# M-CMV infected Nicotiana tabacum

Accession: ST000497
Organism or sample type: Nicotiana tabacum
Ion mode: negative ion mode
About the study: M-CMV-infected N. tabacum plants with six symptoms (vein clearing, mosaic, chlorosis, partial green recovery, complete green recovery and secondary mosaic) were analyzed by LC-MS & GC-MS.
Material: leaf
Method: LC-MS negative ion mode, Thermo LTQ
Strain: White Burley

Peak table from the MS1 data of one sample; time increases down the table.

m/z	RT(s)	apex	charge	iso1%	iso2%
141.0	372	2.5e3	-	-	-
877.7	372	2.1e3	-	-	-
474.6	372	1.6e3	-	-	-
653.9	372	1.6e3	-	-	-
340.5	372	1.4e3	-	-	-
396.6	372	1.3e3	-	-	-
891.9	372	8.4e2	-	-	-
829.7	373	4.6e3	-	-	-
942.5	373	3.9e3	1	89	-
731.1	373	2.8e3	-	-	-
639.7	373	2.4e3	-	-	-
642.9	373	2.3e3	-	-	-
982.3	373	2.1e3	1	65	-
226.4	373	2.0e3	-	-	-
755.8	373	1.6e3	-	-	-
265.2	373	1.5e3	-	-	-
626.3	373	1.4e3	-	-	-
614.1	373	1.4e3	-	-	-
326.9	373	6.1e3	-	-	-
676.1	373	6.1e3	-	-	-
774.8	373	5.9e3	-	-	-
398.9	373	5.7e3	-	-	-
365.3	373	5.5e3	-	-	-
355.1	373	4.8e3	-	-	-
153.0	373	4.5e3	-	-	-
174.1	373	4.0e3	-	-	-
813.6	373	3.2e3	-	-	-
812.6	373	3.0e3	-	-	-
702.8	373	2.9e3	-	-	-
965.6	373	2.7e3	-	-	-
599.4	373	2.6e3	-	-	-
920.1	373	2.6e3	-	-	-
397.6	373	2.5e3	-	-	-
836.6	373	2.4e3	-	-	-
585.2	373	2.3e3	-	-	-
655.3	373	2.3e3	-	-	-
725.7	373	2.1e3	-	-	-
802.7	373	1.8e3	-	-	-
971.8	373	1.8e3	-	-	-
896.4	373	1.7e3	-	-	-
701.0	373	1.6e3	-	-	-
247.1	373	1.3e3	-	-	-
488.6	373	1.2e3	-	-	-
931.9	373	1.1e3	-	-	-
455.9	373	8.4e2	-	-	-
391.7	373	7.3e3	-	-	-
369.6	373	6.6e3	-	-	-
848.5	373	5.9e3	-	-	-
389.2	373	4.6e3	-	-	-
367.4	373	3.9e3	-	-	-
957.7	373	3.7e3	-	-	-
349.3	373	2.7e3	-	-	-
733.5	373	2.4e3	-	-	-
855.4	373	2.2e3	-	-	-
897.5	373	2.1e3	-	-	-
353.6	373	1.9e3	-	-	-
953.6	373	1.7e3	-	-	-
969.5	373	1.5e3	-	-	-
949.1	373	1.4e3	-	-	-
902.4	373	1.1e3	-	-	-
898.5	374	5.4e3	1	90	28
837.4	374	4.5e3	-	-	-
392.4	374	4.2e3	-	-	-
674.3	374	4.2e3	-	-	-
369.0	374	4.1e3	-	-	-
676.6	374	3.0e3	-	-	-
595.4	374	2.7e3	-	-	-
963.8	374	2.7e3	1	90	-
689.2	374	2.4e3	-	-	-
535.2	374	2.1e3	-	-	-
612.8	374	1.8e3	-	-	-
691.2	374	1.8e3	-	-	-
588.7	374	1.5e3	-	-	-
769.7	374	1.4e3	-	-	-
955.3	374	1.4e3	-	-	-
336.5	374	1.4e3	-	-	-
651.7	374	1.4e3	-	-	-
968.6	374	1.2e3	-	-	-
577.3	374	1.1e3	-	-	-
978.6	374	1.1e3	-	-	-
898.9	374	4.3e3	-	-	-
734.8	374	2.3e3	-	-	-
879.4	374	1.1e3	-	-	-
952.6	374	1.1e3	-	-	-
495.3	374	1.0e3	-	-	-
298.3	374	8.8e2	-	-	-
914.4	375	5.4e3	-	-	-
711.6	375	4.0e3	1	46	-
187.2	375	3.3e3	-	-	-
713.7	375	2.9e3	1	40	-
506.9	375	2.8e3	-	-	-
921.3	375	2.0e3	-	-	-
880.0	375	1.5e3	-	-	-
439.5	375	1.2e3	-	-	-
307.4	375	1.1e3	-	-	-
907.5	375	1.0e3	-	-	-
323.2	375	8.3e2	-	-	-
913.5	375	5.2e3	-	-	-
920.7	375	3.1e3	-	-	-
935.4	375	1.6e3	-	-	-
749.7	375	1.4e3	-	-	-
934.6	375	1.3e3	-	-	-
250.5	376	3.0e3	-	-	-
160.2	376	1.9e3	-	-	-
873.2	376	7.4e3	-	-	-
114.1	376	4.1e3	-	-	-
254.5	377	5.4e3	-	-	-
264.5	377	2.1e3	-	-	-
175.0	377	1.9e3	-	-	-
195.1	377	1.3e3	-	-	-
313.2	377	1.1e3	-	-	-
278.5	377	1.0e3	-	-	-
498.7	377	8.7e2	-	-	-
918.5	377	8.5e2	-	-	-
236.4	377	8.2e2	-	-	-
228.8	378	6.6e3	-	-	-
242.9	378	4.8e3	-	-	-
400.3	378	1.7e3	-	-	-
484.8	378	1.1e3	-	-	-
350.8	378	1.1e3	-	-	-
209.0	378	1.1e3	-	-	-
418.2	378	1.4e3	-	-	-
264.8	378	1.4e3	-	-	-
188.0	378	1.1e3	-	-	-
431.4	378	1.1e3	-	-	-
524.6	378	9.3e2	-	-	-
207.1	378	9.0e2	-	-	-
271.2	378	8.4e2	-	-	-
440.6	379	2.6e3	-	-	-
367.8	379	1.3e3	-	-	-
312.4	379	1.3e3	-	-	-
409.3	379	1.2e3	-	-	-
334.0	379	9.6e2	-	-	-
221.1	379	9.3e2	-	-	-
456.7	379	9.0e2	-	-	-
524.0	379	8.8e2	-	-	-
417.0	379	8.3e2	-	-	-
272.9	379	1.8e3	-	-	-
286.8	379	1.3e3	-	-	-
356.3	379	1.2e3	-	-	-
397.1	379	8.5e2	-	-	-
328.3	380	2.0e3	-	-	-
417.8	380	1.3e3	-	-	-
378.9	380	1.2e3	-	-	-
434.3	380	1.1e3	-	-	-
250.8	380	5.1e3	-	-	-
433.0	380	1.7e3	-	-	-
312.8	380	1.4e3	-	-	-
110.1	380	8.8e2	-	-	-
244.0	380	8.4e2	-	-	-
378.3	380	8.2e2	-	-	-
191.0	381	2.3e3	-	-	-
220.2	381	8.6e2	-	-	-
198.0	381	2.7e3	-	-	-
228.2	381	1.8e3	-	-	-
364.7	381	1.1e3	-	-	-
398.8	381	8.7e2	-	-	-
439.8	381	8.4e2	-	-	-
282.3	382	9.5e2	-	-	-
410.3	382	8.2e2	-	-	-
203.0	382	1.0e3	-	-	-
146.0	383	5.9e3	-	-	-
128.0	383	3.8e3	-	-	-
231.0	383	9.8e2	-	-	-
320.9	383	8.5e2	-	-	-
127.0	383	3.8e3	-	-	-
206.9	383	1.3e3	-	-	-
125.0	384	2.9e3	-	-	-
160.3	384	2.4e3	-	-	-
142.1	384	1.4e3	-	-	-
116.1	384	2.4e3	-	-	-
206.2	385	1.1e3	-	-	-
237.0	385	1.1e3	-	-	-
144.1	385	5.5e3	-	-	-
211.0	385	1.1e3	-	-	-
82.5	385	2.1e3	-	-	-
189.0	385	1.2e3	-	-	-
212.1	386	8.8e2	-	-	-
250.3	386	2.0e3	-	-	-
156.1	387	1.2e3	-	-	-
236.2	389	9.2e2	-	-	-
192.9	389	1.3e3	-	-	-
225.0	390	1.2e3	-	-	-
236.8	390	1.1e3	-	-	-
222.3	391	1.5e3	-	-	-
192.1	392	1.0e3	-	-	-
81.0	393	4.3e3	-	-	-
316.8	393	9.4e2	-	-	-
244.1	393	8.3e2	-	-	-
266.8	394	8.8e2	-	-	-
111.1	396	2.7e3	-	-	-
236.5	396	1.4e3	-	-	-
222.8	398	2.6e3	-	-	-
82.5	399	1.3e3	-	-	-
236.8	404	9.8e2	-	-	-
178.3	411	1.5e3	-	-	-
178.6	417	4.8e3	-	-	-
96.2	417	1.8e3	-	-	-
156.3	429	1.4e3	-	-	-
222.1	436	1.0e3	-	-	-
